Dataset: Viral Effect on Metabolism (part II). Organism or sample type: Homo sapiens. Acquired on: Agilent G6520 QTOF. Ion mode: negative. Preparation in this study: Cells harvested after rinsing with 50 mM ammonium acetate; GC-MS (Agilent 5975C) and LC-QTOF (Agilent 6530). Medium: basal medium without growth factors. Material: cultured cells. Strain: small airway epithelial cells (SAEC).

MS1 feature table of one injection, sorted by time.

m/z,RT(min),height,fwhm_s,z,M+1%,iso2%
271.082,28.84,3.2e3,37,-,-,-
248.052,28.84,1.7e3,40,-,-,-
263.102,28.86,1.6e3,30,-,-,-
417.267,28.86,1.5e3,18,-,-,-
325.185,28.89,1.5e3,68,-,-,-
365.109,28.91,3.0e3,442,-,-,-
195.036,28.91,1.5e3,20,-,-,-
625.390,28.92,1.3e3,71,-,-,-
592.330,28.92,1.3e3,43,-,-,-
609.352,28.94,1.4e3,16,-,-,-
180.994,28.96,2.7e3,108,-,-,-
263.040,29.01,2.2e3,11,-,-,-
494.969,29.02,1.4e3,88,-,-,-
476.321,29.06,1.3e3,17,-,-,-
462.277,29.07,1.3e3,15,-,-,-
365.244,29.09,1.6e3,29,-,-,-
263.105,29.09,1.5e3,11,-,-,-
157.032,29.09,1.2e3,36,-,-,-
275.107,29.11,3.3e3,184,-,-,-
156.949,29.11,2.1e3,17,-,-,-
352.091,29.12,1.2e3,23,-,-,-
417.262,29.12,1.2e3,9,-,-,-
287.046,29.14,1.3e3,58,-,-,-
287.100,29.14,1.3e3,23,-,-,-
183.007,29.14,1.2e3,22,-,-,-
178.047,29.16,1.2e3,95,-,-,-
326.021,29.16,1.2e3,56,-,-,-
195.039,29.17,1.5e3,10,-,-,-
234.048,29.17,1.5e3,29,-,-,-
605.998,29.17,1.2e3,166,-,-,-
419.247,29.19,1.3e3,10,-,-,-
287.098,29.21,1.3e3,7,-,-,-
286.102,29.24,2.8e3,40,-,-,-
435.276,29.24,1.7e3,68,-,-,-
430.974,29.24,1.7e3,132,-,-,-
609.359,29.24,1.5e3,49,-,-,-
234.052,29.24,1.4e3,7,-,-,-
417.266,29.24,1.3e3,21,-,-,-
132.013,29.26,1.2e3,61,-,-,-
344.997,29.27,1.9e3,18,-,-,-
345.089,29.29,2.2e3,328,-,-,-
474.280,29.29,1.3e3,46,-,-,-
307.013,29.31,2.4e3,59,-,-,-
210.919,29.34,1.5e3,9,-,-,-
129.092,29.34,1.3e3,32,-,-,-
145.033,29.37,1.3e3,62,-,-,-
391.235,29.37,1.3e3,8,-,-,-
194.056,29.41,1.4e3,16,-,-,-
287.103,29.41,1.2e3,11,-,-,-
446.275,29.42,1.2e3,34,-,-,-
263.042,29.46,2.8e3,59,-,-,-
494.974,29.47,1.2e3,7,-,-,-
235.043,29.47,1.2e3,12,-,-,-
210.922,29.51,1.5e3,73,-,-,-
183.008,29.52,1.2e3,97,-,-,-
156.949,29.54,1.9e3,26,-,-,-
455.121,29.54,1.2e3,11,-,-,-
344.995,29.56,1.9e3,25,-,-,-
194.059,29.56,1.3e3,14,-,-,-
304.169,29.57,1.6e3,62,-,-,-
234.049,29.59,1.6e3,18,-,-,-
462.284,29.59,1.3e3,17,-,-,-
178.985,29.62,1.2e3,33,-,-,-
178.988,29.64,1.2e3,7,-,-,-
365.246,29.66,1.3e3,32,-,-,-
194.983,29.66,1.3e3,47,-,-,-
254.072,29.66,1.2e3,30,-,-,-
316.063,29.66,1.2e3,26,-,-,-
194.055,29.66,1.2e3,16,-,-,-
195.039,29.67,1.4e3,25,-,-,-
423.100,29.69,1.3e3,8,-,-,-
372.111,29.69,1.2e3,45,-,-,-
366.053,29.71,1.5e3,150,-,-,-
191.021,29.72,1.9e3,53,-,-,-
446.268,29.72,1.2e3,15,-,-,-
391.238,29.76,1.4e3,84,-,-,-
262.076,29.79,2.1e3,24,-,-,-
156.952,29.79,1.6e3,22,-,-,-
287.043,29.79,1.3e3,16,-,-,-
248.052,29.81,2.0e3,17,-,-,-
352.093,29.82,1.4e3,6,-,-,-
287.099,29.82,1.3e3,30,-,-,-
336.896,29.82,1.2e3,10,-,-,-
582.366,29.87,1.7e3,101,-,-,-
263.101,29.87,1.6e3,161,-,-,-
269.245,29.87,1.2e3,10,-,-,-
261.058,29.91,1.9e3,169,-,-,-
116.999,29.91,1.4e3,40,-,-,-
194.941,29.92,2.0e3,23,-,-,-
237.092,29.96,1.4e3,59,-,-,-
366.055,29.96,1.4e3,13,-,-,-
269.248,29.97,1.3e3,19,-,-,-
250.028,29.97,1.2e3,15,-,-,-
446.272,29.97,1.2e3,56,-,-,-
210.926,29.99,1.3e3,6,-,-,-
199.170,30.01,2.0e3,262,-,-,-
254.024,30.02,1.3e3,9,-,-,-
269.043,30.04,1.3e3,92,-,-,-
178.983,30.04,1.2e3,15,-,-,-
286.047,30.06,1.9e3,248,-,-,-
